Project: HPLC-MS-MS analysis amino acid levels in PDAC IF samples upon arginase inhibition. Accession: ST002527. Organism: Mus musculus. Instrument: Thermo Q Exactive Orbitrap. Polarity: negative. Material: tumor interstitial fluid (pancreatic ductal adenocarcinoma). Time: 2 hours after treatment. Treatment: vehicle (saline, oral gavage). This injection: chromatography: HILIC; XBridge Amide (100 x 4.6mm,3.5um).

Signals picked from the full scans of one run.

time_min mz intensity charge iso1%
8.91 124.020 5.8e4 - -
8.91 60.020 5.6e4 - -
8.91 110.046 5.4e4 - -
8.91 274.177 5.1e4 - -
8.91 251.989 5.0e4 - -
8.91 190.036 4.7e4 - -
8.91 227.104 3.9e4 - -
8.91 296.052 3.8e4 - -
8.94 288.060 2.6e5 - -
8.94 230.007 2.4e5 - -
8.94 359.218 2.2e5 - -
8.94 341.016 2.0e5 - -
8.94 363.131 1.9e5 - -
8.94 107.039 1.8e5 - -
8.94 292.067 1.7e5 - -
8.94 272.974 1.5e5 - -
8.94 198.018 1.5e5 - -
8.94 258.038 1.2e5 - -
8.94 350.099 1.1e5 - -
8.94 137.036 9.3e4 - -
8.94 148.062 8.6e4 - -
8.94 273.049 8.3e4 - -
8.94 75.013 8.3e4 - -
8.94 432.117 8.2e4 - -
8.94 95.025 7.0e4 - -
8.94 295.994 6.1e4 - -
8.94 315.072 5.1e4 - -
8.94 132.043 4.0e4 - -
8.96 178.102 7.7e5 - -
8.96 267.963 5.2e5 - -
8.96 312.026 4.7e5 1 9
8.96 346.056 4.3e5 1 13
8.96 135.096 3.5e5 - -
8.96 180.102 3.3e5 - -
8.96 251.041 3.1e5 - -
8.96 247.034 1.9e5 - -
8.96 221.031 1.6e5 - -
8.96 232.023 1.3e5 - -
8.96 89.034 1.3e5 - -
8.96 168.078 1.2e5 - -
8.96 233.030 1.2e5 - -
8.96 410.003 1.1e5 - -
8.96 438.993 9.4e4 - -
8.96 235.018 9.0e4 - -
8.96 120.017 8.9e4 - -
8.96 137.097 8.8e4 - -
8.96 89.038 8.2e4 - -
8.96 349.115 8.0e4 - -
8.96 269.961 6.9e4 - -
8.96 381.142 6.8e4 - -
8.96 169.986 6.1e4 - -
8.96 180.038 5.8e4 - -
8.96 218.140 5.5e4 - -
8.96 310.079 5.3e4 - -
8.96 278.052 5.1e4 - -
8.96 388.055 5.1e4 - -
8.96 197.049 4.9e4 - -
8.96 379.956 4.7e4 - -
8.96 196.994 4.4e4 - -
8.96 291.061 3.7e4 - -
8.98 322.104 2.4e5 - -
8.98 326.111 1.9e5 - -
8.98 157.062 1.9e5 - -
8.98 89.003 1.7e5 - -
8.98 397.174 1.5e5 - -
8.98 181.072 1.2e5 - -
8.98 217.012 1.2e5 - -
8.98 365.941 1.1e5 - -
8.98 307.093 9.7e4 - -
8.98 444.033 7.4e4 - -
8.98 181.975 6.5e4 - -
8.98 180.060 6.0e4 - -
8.98 420.081 5.7e4 - -
8.98 213.049 5.2e4 - -
8.98 315.038 4.0e4 - -
9.01 229.023 6.2e5 1 10
9.01 261.050 4.3e5 - -
9.01 252.039 3.7e5 - -
9.01 272.065 3.2e5 - -
9.01 253.037 1.7e5 - -
9.01 263.066 1.6e5 - -
9.01 208.017 1.3e5 - -
9.01 276.079 1.3e5 - -
9.01 327.000 9.7e4 - -
9.01 156.975 8.7e4 - -
9.01 255.035 8.0e4 - -
9.01 495.151 6.7e4 - -
9.01 221.038 6.1e4 - -
9.01 278.079 5.0e4 - -
9.01 91.051 5.0e4 - -
9.01 192.004 4.7e4 - -
9.01 121.039 4.6e4 - -
9.03 89.028 4.2e5 - -
9.03 473.037 4.0e5 1 11
9.03 156.917 3.2e5 - -
9.03 157.197 1.5e5 - -
9.03 370.043 1.3e5 - -
9.03 299.989 1.2e5 - -
9.03 397.967 1.1e5 - -
9.03 216.028 9.8e4 - -
